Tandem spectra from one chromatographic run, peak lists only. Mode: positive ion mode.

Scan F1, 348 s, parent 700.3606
133.100;344, 161.131;384, 187.116;399
221.068;399, 229.025;312, 229.236;336
247.272;511, 261.032;296, 264.271;392
265.274;544, 282.272;312, 331.176;296
359.256;320, 391.155;296, 437.193;600
441.292;312, 470.008;344, 489.450;312
696.301;503, 697.334;831, 698.331;967
700.357;999

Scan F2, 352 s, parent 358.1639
99.060;509, 128.971;453, 147.031;518
159.116;462, 160.170;481, 167.025;426
183.001;426, 194.089;453, 203.030;444
210.055;574, 219.056;925, 228.061;509
233.043;509, 251.105;490, 275.120;657
277.141;870, 293.055;999, 313.143;601
321.130;490, 336.189;453, 356.288;444
358.166;537

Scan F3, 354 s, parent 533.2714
145.015;136, 153.003;126, 226.954;142
267.161;123, 275.128;148, 278.187;108
303.083;133, 330.163;126, 358.159;117
360.083;130, 374.817;139, 393.231;114
429.882;120, 431.129;123, 440.879;154
467.243;123, 473.160;108, 493.952;126
502.999;145, 515.300;111, 531.280;142
533.270;999

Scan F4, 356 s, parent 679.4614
133.100;163, 136.120;200, 137.148;149
145.049;189, 146.055;149, 163.061;160
163.157;171, 177.163;163, 203.155;141
215.175;204, 243.214;245, 244.210;156
259.202;167, 261.220;330, 289.074;215
319.093;171, 325.657;171, 370.249;182
370.962;156, 483.778;163, 597.958;189
679.454;999

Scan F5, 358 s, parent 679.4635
99.080;156, 133.092;184, 137.132;196
145.056;168, 150.141;212, 152.118;188
161.131;168, 163.141;200, 165.166;152
175.147;168, 177.165;184, 201.084;220
241.058;176, 244.213;180, 245.853;192
354.264;184, 379.215;172, 453.785;184
466.860;172, 497.305;184, 597.954;260
679.458;999

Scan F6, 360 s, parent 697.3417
97.066;92, 133.086;106, 133.109;104
134.982;87, 147.117;111, 153.136;135
177.163;130, 199.150;92, 243.215;113
261.215;116, 286.218;87, 302.176;104
352.236;90, 357.162;104, 413.266;97
441.296;87, 485.280;99, 525.784;97
566.750;87, 649.214;102, 695.447;116
697.338;999

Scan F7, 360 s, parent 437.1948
121.101;505, 135.008;658, 135.077;470
147.030;494, 177.123;529, 189.082;505
238.156;576, 242.104;517, 262.903;588
276.129;599, 276.165;564, 287.003;564
304.926;505, 321.204;552, 325.129;588
363.133;447, 391.210;540, 401.309;694
424.300;517, 435.180;470, 435.247;447
437.195;999

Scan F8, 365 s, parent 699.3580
129.075;113, 135.119;96, 269.130;96
276.275;128, 320.264;113, 325.187;108
351.165;98, 358.385;162, 360.219;108
391.057;115, 405.226;96, 406.220;108
418.250;101, 420.263;108, 437.202;191
459.232;106, 482.290;101, 534.225;106
545.360;106, 587.733;101, 594.915;98
699.358;999

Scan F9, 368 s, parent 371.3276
111.025;267, 115.054;203, 117.072;203
131.000;184, 145.101;193, 151.140;226
186.969;184, 193.099;216, 205.074;175
236.106;203, 236.237;193, 262.275;170
268.264;999, 268.705;198, 269.271;382
269.297;207, 270.120;180, 288.164;244
314.177;221, 322.147;170, 349.113;216
368.436;193

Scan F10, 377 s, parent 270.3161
98.978;153, 130.077;135, 137.130;135
139.010;120, 145.034;138, 148.017;113
155.929;123, 156.173;159, 158.104;116
158.192;827, 159.194;300, 160.990;150
161.134;138, 165.071;116, 169.069;178
172.965;120, 178.977;123, 198.126;126
201.920;120, 226.056;141, 262.249;129
270.315;999

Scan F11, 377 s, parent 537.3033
104.108;449, 132.110;187, 140.957;154
157.124;170, 175.155;164, 176.120;141
245.822;177, 285.215;160, 287.104;177
289.152;265, 357.102;147, 395.486;193
403.244;180, 405.419;154, 410.444;147
442.481;141, 451.498;164, 460.239;151
481.227;256, 522.222;144, 535.291;475
537.302;999

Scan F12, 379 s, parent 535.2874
104.107;93, 132.100;66, 137.996;70
153.010;64, 177.083;61, 215.137;72
267.073;81, 275.046;69, 276.141;96
294.872;61, 303.184;69, 303.246;69
321.162;61, 325.166;67, 332.191;66
376.839;76, 390.097;64, 420.202;69
425.133;72, 497.981;70, 533.365;128
535.288;999

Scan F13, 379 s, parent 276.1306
91.055;434, 95.008;417, 98.001;417
105.073;348, 118.028;391, 119.092;513
125.006;382, 131.002;999, 137.065;434
141.028;374, 143.006;452, 147.031;842
148.063;434, 149.015;452, 156.033;339
158.086;374, 162.067;547, 182.810;382
216.937;339, 221.186;443, 227.020;356
234.953;686

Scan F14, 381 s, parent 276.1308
98.983;455, 124.997;482, 131.002;999
132.009;500, 140.924;446, 147.033;482
149.013;401, 154.934;624, 162.075;553
179.006;437, 180.969;464, 189.123;455
198.938;446, 200.929;392, 227.032;384
229.070;410, 234.955;410, 242.928;392
246.031;526, 268.944;392, 274.189;437
274.274;401

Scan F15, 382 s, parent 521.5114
95.010;362, 104.108;354, 109.071;330
167.103;354, 184.073;999, 185.084;378
195.006;330, 223.106;338, 256.228;322
381.132;330, 395.471;433, 404.982;362
413.263;362, 425.934;346, 442.486;378
451.484;566, 468.487;385, 478.670;488
480.485;346, 498.998;551, 502.316;354
518.300;378

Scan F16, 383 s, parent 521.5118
104.110;363, 137.062;363, 184.073;999
197.077;240, 227.089;279, 257.133;262
315.201;329, 333.276;285, 334.895;246
378.215;312, 383.170;352, 407.875;246
446.429;268, 451.489;285, 452.006;251
452.497;307, 460.265;262, 487.247;262
498.498;318, 502.482;257, 507.493;435
519.240;396

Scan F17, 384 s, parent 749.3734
163.062;133, 166.054;113, 276.149;164
283.148;195, 292.148;175, 350.982;127
360.994;120, 365.318;110, 377.236;110
391.084;116, 403.941;154, 405.218;127
485.022;116, 504.335;110, 521.185;110
557.746;127, 602.322;144, 634.711;120
651.462;116, 665.353;137, 666.160;123
749.372;999

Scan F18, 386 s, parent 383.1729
135.082;648, 156.036;414, 164.029;398
197.966;390, 210.044;453, 219.050;999
220.190;460, 222.121;390, 228.058;983
237.064;429, 241.123;523, 262.120;398
267.044;468, 286.127;507, 293.051;765
302.143;734, 303.114;406, 303.138;429
353.160;429, 363.042;406, 380.254;702
383.173;749

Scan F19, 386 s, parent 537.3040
141.066;306, 184.074;251, 201.013;258
221.154;353, 236.124;285, 242.287;326
258.277;306, 265.200;231, 333.164;265
336.299;258, 340.194;306, 374.905;251
383.182;394, 395.471;299, 423.190;258
439.997;333, 442.489;292, 454.930;279
477.260;306, 479.296;245, 518.408;326
537.304;999

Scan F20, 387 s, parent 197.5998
108.040;546, 110.006;386, 113.962;411
119.085;495, 122.948;403, 129.065;806
147.074;688, 148.123;453, 150.073;495
156.084;999, 156.962;386, 157.962;445
165.085;437, 168.076;730, 170.105;403
172.100;386, 174.980;504, 175.011;445
177.084;688, 181.987;428, 186.092;420
187.001;428

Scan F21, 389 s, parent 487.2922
111.086;741, 123.117;672, 137.132;775
139.108;723, 170.118;741, 193.082;861
209.073;758, 215.028;758, 220.086;723
233.085;844, 243.074;775, 260.090;741
261.061;948, 295.101;689, 301.132;827
319.181;689, 321.033;689, 333.142;689
353.260;723, 392.845;999, 420.847;827
485.350;878

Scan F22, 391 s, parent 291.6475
100.109;374, 105.070;357, 123.078;341
157.032;349, 159.069;390, 162.950;593
173.132;349, 177.125;398, 180.998;357
181.026;341, 181.966;349, 184.078;999
191.030;422, 197.015;333, 207.040;333
233.094;577, 240.102;447, 249.187;634
250.188;349, 253.140;341, 276.271;414
289.157;341

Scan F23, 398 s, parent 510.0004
98.987;856, 104.108;918, 184.074;958
207.060;836, 211.112;795, 227.077;877
235.006;918, 242.280;815, 258.104;836
267.167;836, 306.317;775, 325.040;795
341.240;836, 346.178;938, 369.866;999
425.059;836, 427.319;815, 441.898;815
467.259;938, 481.298;775, 507.809;897
508.326;938

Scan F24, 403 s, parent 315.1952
104.109;653, 116.986;551, 128.987;448
135.008;628, 136.083;487, 136.852;435
136.936;884, 139.029;589, 142.999;525
160.934;679, 162.945;423, 166.054;538
180.958;999, 183.055;628, 204.030;512
214.938;423, 216.977;487, 228.980;615
244.971;538, 273.134;448, 275.990;448
296.056;602

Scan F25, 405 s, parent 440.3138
91.055;149, 100.989;136, 104.112;147
139.076;138, 147.120;130, 151.025;152
167.038;128, 184.073;239, 208.139;166
225.075;130, 231.102;171, 249.113;138
261.154;130, 262.117;147, 266.283;999
267.287;258, 285.293;212, 329.956;149
330.195;138, 372.293;182, 405.258;149
438.241;206

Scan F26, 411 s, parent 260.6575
104.107;677, 112.987;530, 113.005;315
125.000;369, 129.997;295, 130.022;355
136.926;329, 139.006;355, 143.025;295
154.969;315, 162.945;999, 163.963;342
171.998;295, 180.955;322, 184.071;563
185.080;329, 192.957;798, 205.040;309
210.964;516, 239.069;295, 240.925;315
258.280;329

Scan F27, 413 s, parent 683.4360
104.109;173, 120.985;107, 193.143;102
215.128;118, 274.148;110, 305.246;107
367.211;110, 371.161;187, 405.178;102
417.274;118, 463.481;143, 482.282;121
497.084;115, 507.215;239, 515.015;115
518.290;112, 525.230;170, 543.219;123
555.201;104, 598.956;107, 641.438;104
683.431;999

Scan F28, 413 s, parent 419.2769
50.947;400, 111.059;314, 123.038;321
125.020;314, 141.987;321, 146.983;635
147.990;307, 158.928;321, 192.963;328
217.203;400, 237.107;378, 239.128;328
247.103;321, 261.167;357, 298.114;314
307.088;321, 307.168;321, 321.139;492
333.247;378, 349.262;321, 361.175;314
419.279;999

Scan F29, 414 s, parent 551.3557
113.966;70, 117.958;113, 136.113;69
142.184;75, 157.124;80, 169.061;78
171.117;86, 174.108;72, 184.074;179
279.153;74, 339.163;77, 347.698;67
360.340;70, 365.316;132, 427.343;66
447.767;86, 483.283;69, 484.277;77
522.854;77, 548.380;69, 549.481;81
551.354;999

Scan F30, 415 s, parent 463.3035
95.086;81, 107.086;71, 128.960;73
143.972;93, 150.069;116, 151.066;76
168.076;287, 186.089;78, 215.087;80
215.145;73, 281.163;99, 337.165;88
365.238;73, 399.123;83, 405.216;90
405.270;78, 419.189;102, 445.252;90
445.286;73, 461.287;137, 461.371;73
463.302;999

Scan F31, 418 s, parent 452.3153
98.983;253, 123.124;101, 155.007;212
159.116;90, 178.112;90, 189.032;101
193.162;99, 198.054;124, 199.088;99
200.125;117, 228.026;92, 270.315;154
280.301;999, 281.298;382, 282.318;212
293.169;104, 298.311;175, 299.310;152
405.226;101, 413.271;94, 434.337;101
438.399;94

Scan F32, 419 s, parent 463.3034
123.082;85, 133.090;91, 150.075;85
169.084;154, 182.052;84, 206.116;84
213.136;95, 271.148;80, 292.300;89
297.176;78, 299.228;80, 314.908;102
314.971;82, 319.228;82, 337.106;110
337.187;85, 338.163;98, 382.197;78
387.197;87, 397.229;76, 433.193;76
463.302;999

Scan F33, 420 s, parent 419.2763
155.105;149, 165.875;187, 177.096;214
186.129;172, 191.002;198, 195.139;149
235.137;160, 238.156;156, 239.146;156
246.968;195, 253.093;149, 269.312;179
278.197;183, 285.119;195, 286.113;168
292.113;164, 293.138;252, 324.165;153
341.307;149, 363.111;187, 390.294;153
419.277;999

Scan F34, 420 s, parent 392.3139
118.918;395, 135.059;285, 137.097;453
149.025;999, 150.025;344, 163.070;462
177.088;319, 237.110;353, 250.188;336
253.222;269, 254.104;311, 281.172;495
283.246;302, 284.070;361, 285.175;285
333.687;411, 334.105;277, 336.189;285
354.170;302, 355.220;353, 390.246;277
392.312;294

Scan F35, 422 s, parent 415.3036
114.093;164, 119.092;155, 123.081;131
129.064;116, 135.082;146, 139.015;164
179.995;116, 201.036;119, 210.976;152
213.130;152, 223.106;140, 233.085;146
255.142;161, 271.171;146, 301.135;152
303.007;131, 304.294;134, 322.344;119
333.200;137, 349.176;146, 405.010;137
415.300;999

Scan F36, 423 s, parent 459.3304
93.068;229, 108.082;203, 121.063;213
123.045;323, 133.941;307, 141.092;198
187.029;255, 188.109;203, 191.118;187
199.009;203, 220.855;203, 235.104;213
238.156;208, 241.111;213, 246.112;187
247.209;302, 293.176;224, 293.258;234
347.175;213, 393.221;193, 397.200;229
459.327;999

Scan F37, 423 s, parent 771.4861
175.150;102, 178.094;122, 267.203;171
290.259;102, 373.246;116, 396.186;102
427.175;113, 437.250;102, 449.981;116
456.902;107, 488.271;151, 499.839;116
542.774;142, 568.970;93, 581.794;99
590.815;107, 630.716;102, 634.475;134
679.355;110, 681.275;125, 712.334;99
771.482;999

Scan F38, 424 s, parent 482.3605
104.110;627, 119.081;245, 123.117;211
138.101;230, 167.131;313, 184.071;999
185.115;201, 220.778;191, 278.220;264
303.163;245, 308.313;215, 314.216;279
321.155;196, 332.205;196, 339.285;529
341.312;539, 342.309;240, 371.168;294
385.202;235, 406.160;220, 461.328;225
464.356;211

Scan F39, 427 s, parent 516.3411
117.096;255, 123.087;282, 235.126;244
236.155;288, 270.319;277, 275.118;342
293.179;217, 302.147;266, 319.185;217
325.029;217, 329.161;217, 335.140;217
397.828;331, 417.050;261, 424.977;310
432.312;233, 457.267;999, 457.312;266
458.278;380, 459.290;326, 514.238;261
516.340;565

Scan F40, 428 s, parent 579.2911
144.075;60, 145.113;96, 184.853;63
219.098;81, 220.941;67, 250.103;91
270.320;119, 286.311;84, 289.087;68
301.141;999, 302.143;320, 303.114;73
303.153;120, 315.194;63, 337.026;84
396.860;68, 413.279;73, 462.295;70
503.418;65, 512.849;93, 576.414;62
577.391;75

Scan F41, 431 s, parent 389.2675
105.031;279, 122.104;273, 135.123;279
137.067;323, 139.117;329, 149.025;999
150.030;304, 159.096;298, 166.083;267
171.114;248, 176.112;261, 199.155;254
201.036;273, 250.087;329, 275.158;254
276.117;304, 289.144;310, 297.935;254
328.068;310, 329.877;254, 351.187;298
387.243;348

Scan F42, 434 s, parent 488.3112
145.085;190, 149.133;239, 158.991;190
176.991;541, 177.993;194, 194.997;305
210.968;359, 225.075;186, 262.175;178
278.114;178, 280.205;202, 281.897;210
305.103;194, 367.310;182, 370.134;178
376.047;206, 427.262;198, 445.266;999
445.332;268, 446.271;305, 447.289;467
471.310;182

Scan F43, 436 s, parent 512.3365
155.008;293, 167.978;513, 168.045;293
186.017;546, 207.029;300, 223.162;300
241.102;306, 304.064;400, 311.189;300
326.114;300, 343.140;360, 349.820;326
376.213;313, 399.760;386, 405.230;366
424.825;313, 425.303;340, 450.239;300
509.338;386, 510.293;440, 510.344;426
510.562;999

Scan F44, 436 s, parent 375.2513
121.123;316, 137.060;309, 157.064;287
162.991;287, 163.113;309, 165.166;287
171.078;257, 184.098;279, 203.144;330
232.004;338, 237.073;316, 237.101;272
249.114;323, 256.894;279, 262.104;338
268.878;301, 288.052;367, 295.159;323
315.184;309, 319.210;309, 355.235;279
375.254;999

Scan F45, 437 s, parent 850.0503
101.093;183, 170.111;196, 221.029;175
289.216;208, 336.182;154, 348.277;171
371.249;150, 410.209;150, 413.258;166
445.276;283, 465.326;208, 488.311;146
512.331;154, 527.753;150, 540.337;187
578.979;187, 606.784;254, 621.463;146
651.350;204, 694.781;162, 808.006;999
809.008;196

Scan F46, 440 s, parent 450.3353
117.089;400, 152.005;338, 166.062;330
177.096;330, 177.131;430, 179.136;330
220.134;400, 268.027;330, 278.037;392
329.035;338, 349.154;338, 349.280;369
373.153;423, 377.295;392, 388.221;353
394.172;353, 405.231;530, 406.216;369
406.244;353, 421.182;361, 432.326;999
433.320;553

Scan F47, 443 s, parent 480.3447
95.087;137, 98.985;232, 104.106;248
107.093;135, 121.098;113, 135.080;127
155.015;132, 162.976;116, 184.074;194
193.082;113, 196.089;140, 212.096;121
219.095;110, 226.972;124, 241.197;110
308.330;999, 309.332;156, 310.335;143
326.345;135, 396.824;110, 406.314;110
456.272;127

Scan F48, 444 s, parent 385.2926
109.102;117, 111.082;111, 119.087;114
137.074;166, 137.096;123, 148.115;155
153.054;108, 176.104;155, 181.049;111
203.147;143, 210.165;131, 215.931;111
230.990;129, 240.046;126, 263.094;181
275.098;134, 303.014;146, 326.664;164
327.149;108, 368.203;117, 368.344;108
385.290;999

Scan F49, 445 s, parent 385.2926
105.064;92, 109.070;100, 109.111;81
121.107;83, 122.060;85, 135.045;136
142.999;87, 143.087;94, 148.109;81
176.104;150, 181.046;90, 212.129;80
222.022;109, 277.129;76, 283.102;76
292.794;81, 310.144;103, 317.257;100
341.211;96, 371.218;78, 382.329;81
385.293;999

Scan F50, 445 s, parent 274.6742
104.109;449, 109.100;385, 112.015;486
118.918;458, 131.000;467, 134.943;422
136.934;495, 141.057;431, 143.085;651
147.079;422, 170.984;385, 171.112;477
174.950;513, 184.071;477, 189.024;394
192.956;422, 194.862;412, 210.964;467
240.040;403, 247.106;440, 268.930;467
273.165;999

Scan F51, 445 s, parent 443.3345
107.089;216, 145.101;247, 151.076;319
151.150;263, 165.094;190, 166.953;201
177.128;201, 184.068;242, 186.091;190
220.935;242, 241.071;293, 254.078;206
275.174;211, 281.921;232, 288.864;196
292.995;258, 294.886;206, 355.426;237
360.268;268, 378.111;206, 387.233;216
443.331;999

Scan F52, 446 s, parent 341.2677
105.036;586, 110.975;403, 113.060;403
121.103;385, 131.100;403, 147.120;376
154.941;477, 173.130;339, 183.036;394
183.119;431, 192.963;367, 197.955;440
208.009;403, 225.966;458, 259.888;385
282.282;394, 286.046;358, 296.045;348
302.294;348, 324.362;348, 325.331;348
341.268;999

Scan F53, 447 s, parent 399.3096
97.062;174, 99.042;174, 143.085;206
161.131;170, 175.013;202, 196.147;183
207.103;225, 208.011;183, 219.099;202
221.124;275, 224.094;188, 235.125;247
240.123;188, 250.046;220, 274.208;174
301.215;225, 311.299;202, 355.201;188
380.378;220, 380.421;174, 397.189;234
399.311;999

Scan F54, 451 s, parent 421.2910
119.086;535, 137.139;386, 158.011;430
162.141;359, 209.194;386, 227.179;350
236.164;456, 237.091;438, 250.139;403
253.126;359, 281.069;377, 295.195;473
309.204;657, 317.236;368, 319.224;430
325.029;500, 345.171;350, 363.293;359
403.278;999, 407.135;359, 419.273;833
419.321;377

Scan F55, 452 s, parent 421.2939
121.105;401, 135.001;359, 153.057;359
156.031;333, 164.111;350, 173.007;333
193.065;461, 219.178;384, 250.148;333
261.180;333, 279.164;350, 301.139;367
309.203;521, 311.256;350, 313.165;393
331.258;367, 360.280;333, 365.127;359
365.196;376, 403.280;999, 415.126;359
419.279;751

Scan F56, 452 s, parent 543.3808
115.076;346, 157.109;346, 221.192;307
279.197;307, 286.326;411, 342.227;359
345.193;327, 423.239;372, 429.278;313
442.486;516, 480.456;353, 480.509;359
485.287;359, 488.469;313, 489.504;372
498.492;901, 498.981;633, 505.341;379
507.510;999, 508.002;333, 509.009;457
541.226;450

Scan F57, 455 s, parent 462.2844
145.101;609, 160.079;671, 161.108;609
180.145;687, 192.140;827, 205.126;718
225.066;999, 230.122;687, 233.085;671
243.003;609, 263.194;609, 271.115;765
278.200;609, 281.056;609, 284.977;952
335.192;687, 349.176;624, 352.345;609
359.279;655, 380.157;624, 390.872;624
443.289;858

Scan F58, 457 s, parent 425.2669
107.087;845, 110.100;676, 123.117;615
150.063;646, 163.950;615, 169.082;615
194.065;661, 202.064;615, 205.119;661
207.069;630, 237.120;722, 240.098;630
279.154;707, 279.184;999, 293.121;646
308.159;615, 312.292;676, 315.346;722
320.196;707, 323.284;630, 340.190;661
398.296;799

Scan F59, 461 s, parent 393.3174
95.086;231, 113.058;237, 119.085;226
136.071;254, 139.012;231, 139.080;231
143.002;265, 149.028;226, 166.085;237
169.128;237, 171.122;237, 192.135;237
209.018;237, 261.148;305, 262.177;288
276.194;999, 277.198;412, 279.287;237
291.196;305, 303.204;265, 319.203;231
333.276;282

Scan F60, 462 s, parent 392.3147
94.042;269, 135.054;192, 149.024;519
158.016;197, 163.121;211, 178.051;197
237.113;207, 241.117;235, 247.018;240
262.175;572, 263.176;255, 265.044;187
265.161;187, 269.103;192, 276.194;999
276.232;211, 277.142;202, 289.121;207
290.205;207, 311.198;197, 334.272;389
390.244;240

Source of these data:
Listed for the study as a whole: Acropora, Porites
Mass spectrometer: maXis
Preparation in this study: Tissue discs extracted in 70% methanol/30% water; Bruker maXis qTOF, water-acetonitrile gradient with 0.1% formic acid, 0.5 ml/min, positive mode data-dependent MS/MS.
Sample: extract: 70% methanol; transect sample: A; material: coral or algae tissue disc; method: maXis qTOF positive mode; setting: Flint island
Data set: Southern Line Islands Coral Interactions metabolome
